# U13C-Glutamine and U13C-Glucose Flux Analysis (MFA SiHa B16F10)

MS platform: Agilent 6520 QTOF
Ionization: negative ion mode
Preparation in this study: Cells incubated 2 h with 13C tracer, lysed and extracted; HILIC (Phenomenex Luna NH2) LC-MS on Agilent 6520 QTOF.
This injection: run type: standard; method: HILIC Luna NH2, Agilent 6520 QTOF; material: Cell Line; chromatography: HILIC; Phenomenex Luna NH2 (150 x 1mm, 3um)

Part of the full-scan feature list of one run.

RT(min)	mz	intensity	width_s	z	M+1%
0.16	247.039	1.3e3	21	-	-
0.18	314.985	1.2e3	33	-	-
0.19	176.046	1.6e3	11	-	-
0.19	491.804	1.4e3	5	-	-
0.23	325.179	1.8e3	16	-	-
0.26	550.771	1.4e3	74	-	-
0.26	267.145	1.3e3	29	-	-
0.26	346.017	1.1e3	15	-	-
0.28	524.224	2.0e3	13	-	-
0.28	487.284	1.8e3	12	-	-
0.29	256.961	1.6e3	76	-	-
0.29	247.043	1.2e3	25	-	-
0.31	498.311	1.5e3	7	-	-
0.33	583.335	1.1e3	12	-	-
0.34	511.281	1.7e3	13	-	-
0.34	727.992	1.7e3	21	-	-
0.36	525.297	1.3e3	13	-	-
0.41	432.832	1.6e3	17	-	-
0.41	331.849	1.2e3	8	-	-
0.41	631.214	1.2e3	39	-	-
0.41	285.045	1.1e3	8	-	-
0.43	379.255	1.9e3	52	-	-
0.48	483.292	1.9e3	11	-	-
0.53	487.285	1.6e3	19	-	-
0.53	454.267	1.5e3	10	-	-
0.53	432.830	1.3e3	8	-	-
0.54	493.311	1.1e3	10	-	-
0.56	325.181	1.8e3	7	-	-
0.56	496.321	1.1e3	7	-	-
0.58	293.183	2.1e3	9	-	-
0.58	372.952	1.5e3	11	-	-
0.58	432.835	1.3e3	47	-	-
0.58	428.257	1.2e3	37	-	-
0.58	423.272	1.2e3	7	-	-
0.59	480.285	1.4e3	11	-	-
0.61	266.152	3.0e3	50	-	-
0.61	472.301	2.2e3	9	-	-
0.61	422.990	1.4e3	25	-	-
0.63	457.233	2.8e3	56	-	-
0.63	581.362	1.3e3	81	-	-
0.66	391.970	1.4e3	41	-	-
0.66	284.269	1.3e3	49	-	-
0.66	450.938	1.3e3	15	-	-
0.68	524.225	1.8e3	46	-	-
0.68	481.307	1.4e3	12	-	-
0.68	285.049	1.4e3	19	-	-
0.69	214.913	1.3e3	15	-	-
0.69	583.332	1.2e3	8	-	-
0.73	234.925	2.0e3	22	-	-
0.73	258.075	1.1e3	10	-	-
0.74	429.202	2.7e3	25	1	37
0.74	585.344	1.9e3	36	1	41
0.74	727.998	1.5e3	27	-	-
0.74	368.189	1.1e3	26	-	-
0.76	429.207	2.4e3	10	-	-
0.76	649.221	1.4e3	21	-	-
0.78	354.858	2.4e3	53	-	-
0.78	496.322	1.1e3	23	-	-
0.79	196.903	1.2e3	15	-	-
0.81	295.159	1.5e3	77	-	-
0.81	214.916	1.4e3	34	-	-
0.81	525.304	1.3e3	26	-	-
0.81	473.294	1.2e3	13	-	-
0.81	314.990	1.2e3	19	-	-
0.83	513.304	2.2e3	43	-	-
0.83	289.061	1.2e3	22	-	-
0.84	413.824	1.3e3	10	-	-
0.84	301.097	1.2e3	11	-	-
0.84	422.997	1.2e3	9	-	-
0.86	498.315	1.8e3	44	-	-
0.86	301.102	1.6e3	20	-	-
0.86	416.818	1.2e3	5	-	-
0.86	493.314	1.1e3	18	-	-
0.88	293.179	2.0e3	31	-	-
0.88	649.216	1.4e3	13	-	-
0.89	267.147	1.2e3	48	-	-
0.94	546.231	1.6e3	35	-	-
0.94	325.178	1.6e3	22	-	-
0.94	454.269	1.5e3	26	-	-
0.94	316.929	1.2e3	37	-	-
0.96	572.251	1.3e3	12	-	-
0.98	433.296	1.2e3	27	-	-
0.98	1015.989	1.1e3	11	-	-
0.99	623.205	1.6e3	7	-	-
1.03	467.306	2.3e3	36	-	-
1.03	583.337	1.4e3	39	-	-
1.03	311.172	1.1e3	12	-	-
1.03	256.236	1.1e3	50	-	-
1.04	266.152	2.8e3	31	-	-
1.06	293.181	1.9e3	29	-	-
1.06	623.213	1.4e3	8	-	-
1.06	285.049	1.2e3	13	-	-
1.08	982.994	2.8e3	42	-	-
1.08	806.994	2.3e3	40	-	-
1.08	525.299	1.4e3	7	-	-
1.08	649.225	1.3e3	16	-	-
1.08	540.346	1.2e3	5	-	-
1.08	509.327	1.1e3	43	-	-
1.09	1040.045	2.3e3	55	-	-
1.09	375.026	1.1e3	28	-	-
